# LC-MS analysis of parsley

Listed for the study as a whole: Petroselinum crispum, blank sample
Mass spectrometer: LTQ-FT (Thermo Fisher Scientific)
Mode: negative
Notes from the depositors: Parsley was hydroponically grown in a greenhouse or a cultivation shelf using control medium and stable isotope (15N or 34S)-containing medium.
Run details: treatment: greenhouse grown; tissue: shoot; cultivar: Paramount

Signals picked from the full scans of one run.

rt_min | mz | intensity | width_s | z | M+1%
57.21 | 1114.693 | 6.0e4 | 25 | - | -
57.21 | 556.985 | 5.8e4 | 29 | - | -
57.21 | 557.329 | 3.3e4 | 25 | - | -
57.21 | 325.094 | 2.4e4 | 29 | - | -
57.26 | 836.198 | 8.6e4 | 25 | 2 | 96
57.26 | 1169.194 | 5.5e4 | 24 | - | -
57.26 | 557.389 | 2.7e4 | 19 | - | -
57.26 | 513.060 | 2.5e4 | 32 | - | -
57.38 | 1153.216 | 7.8e4 | 14 | - | -
57.38 | 1137.245 | 5.1e4 | 26 | - | -
57.38 | 1207.269 | 3.6e4 | 32 | 1 | 92
57.44 | 675.193 | 7.0e4 | 15 | 1 | 35
57.44 | 579.112 | 2.8e4 | 19 | - | -
57.44 | 595.086 | 2.3e4 | 30 | - | -
57.49 | 619.269 | 5.2e4 | 16 | - | -
57.49 | 1389.366 | 3.9e4 | 15 | - | -
57.49 | 719.183 | 2.2e4 | 20 | - | -
57.49 | 611.050 | 1.8e4 | 20 | - | -
57.49 | 671.399 | 1.2e4 | 16 | - | -
57.49 | 535.123 | 9.4e3 | 25 | - | -
57.56 | 787.244 | 1.3e5 | 21 | 1 | 40
57.63 | 749.192 | 4.9e4 | 18 | - | -
57.63 | 1167.415 | 1.4e4 | 40 | - | -
57.63 | 1145.269 | 1.4e4 | 30 | - | -
57.63 | 815.239 | 1.0e4 | 35 | - | -
57.71 | 572.135 | 1.2e5 | 26 | 2 | 56
57.71 | 1189.263 | 9.6e4 | 20 | 1 | 60
57.71 | 587.140 | 6.2e4 | 31 | 1 | 30
57.71 | 979.321 | 5.8e4 | 20 | 1 | 62
57.71 | 933.316 | 5.6e4 | 20 | 1 | 50
57.71 | 757.401 | 2.2e4 | 21 | 1 | 34
57.71 | 829.217 | 1.8e4 | 56 | 1 | 53
57.71 | 975.348 | 1.8e4 | 26 | - | -
57.79 | 801.201 | 1.5e5 | 26 | 1 | 45
57.79 | 543.151 | 2.2e4 | 30 | - | -
57.79 | 1247.296 | 2.1e4 | 22 | 1 | 72
57.79 | 973.329 | 1.4e4 | 26 | - | -
57.79 | 800.247 | 1.1e4 | 26 | - | -
57.88 | 601.155 | 3.4e4 | 22 | 2 | 64
57.88 | 571.145 | 3.3e4 | 26 | - | -
57.98 | 731.182 | 5.0e4 | 21 | 1 | 39
57.98 | 687.192 | 2.9e4 | 21 | 1 | 25
57.98 | 771.251 | 1.4e4 | 47 | - | -
58.07 | 855.235 | 9.0e4 | 27 | 1 | 41
58.07 | 751.208 | 2.6e4 | 20 | - | -
58.07 | 811.244 | 2.3e4 | 52 | - | -
58.14 | 833.248 | 1.5e5 | 21 | 1 | 39
58.14 | 789.259 | 3.6e4 | 27 | - | -
58.14 | 457.150 | 1.3e4 | 21 | - | -
58.22 | 963.325 | 2.4e4 | 17 | - | -
58.32 | 599.251 | 7.6e4 | 27 | 1 | 34
58.32 | 861.242 | 3.0e4 | 27 | 1 | 52
58.32 | 651.148 | 2.2e4 | 22 | - | -
58.32 | 613.251 | 1.5e4 | 27 | - | -
58.42 | 817.255 | 8.5e4 | 23 | 1 | 41
58.42 | 659.235 | 2.8e4 | 23 | - | -
58.42 | 773.264 | 2.7e4 | 27 | 1 | 32
58.52 | 895.304 | 5.5e4 | 15 | 1 | 37
58.52 | 577.286 | 3.1e4 | 17 | - | -
58.52 | 531.281 | 1.9e4 | 20 | - | -
58.61 | 943.265 | 1.4e5 | 24 | 1 | 53
58.61 | 490.228 | 3.4e4 | 20 | - | -
58.61 | 349.093 | 3.0e4 | 30 | - | -
58.61 | 403.196 | 2.6e4 | 24 | - | -
58.61 | 333.192 | 1.7e4 | 20 | - | -
58.67 | 357.192 | 6.3e4 | 23 | 1 | 16
58.67 | 307.082 | 4.3e4 | 24 | - | -
58.67 | 325.093 | 3.4e4 | 18 | 1 | 18
58.67 | 163.040 | 3.1e4 | 29 | - | -
58.67 | 427.140 | 3.1e4 | 24 | - | -
58.67 | 1037.286 | 2.1e4 | 17 | - | -
58.67 | 873.317 | 2.0e4 | 18 | - | -
58.67 | 315.181 | 1.6e4 | 23 | - | -
58.67 | 643.130 | 1.4e4 | 29 | - | -
58.67 | 803.357 | 9.4e3 | 23 | - | -
58.74 | 661.288 | 6.9e4 | 23 | 1 | 44
58.74 | 1205.333 | 5.8e4 | 17 | - | -
58.74 | 587.140 | 3.3e4 | 19 | 1 | 32
58.74 | 1135.387 | 2.6e4 | 17 | - | -
58.74 | 677.283 | 1.5e4 | 23 | - | -
58.74 | 801.181 | 1.3e4 | 34 | - | -
58.74 | 1121.277 | 1.2e4 | 18 | - | -
58.74 | 401.182 | 9.9e3 | 50 | - | -
58.74 | 796.190 | 9.6e3 | 29 | - | -
58.90 | 857.249 | 7.9e4 | 21 | 1 | 42
58.90 | 903.308 | 5.6e4 | 27 | 1 | 47
58.90 | 963.328 | 5.5e4 | 21 | 1 | 56
58.90 | 1009.334 | 3.7e4 | 21 | - | -
58.90 | 643.260 | 2.2e4 | 21 | - | -
58.90 | 1118.280 | 1.1e4 | 52 | - | -
59.00 | 415.180 | 1.0e4 | 23 | - | -
59.00 | 975.353 | 9.5e3 | 31 | - | -
59.09 | 669.385 | 5.7e4 | 21 | - | -
59.09 | 673.306 | 5.3e4 | 21 | - | -
59.09 | 949.313 | 2.8e4 | 23 | - | -
59.09 | 819.268 | 1.5e4 | 27 | - | -
59.19 | 659.274 | 2.2e4 | 26 | - | -
59.19 | 577.283 | 1.0e4 | 41 | - | -
59.27 | 1231.347 | 4.6e4 | 83 | 1 | 66
59.27 | 653.125 | 1.0e4 | 15 | - | -
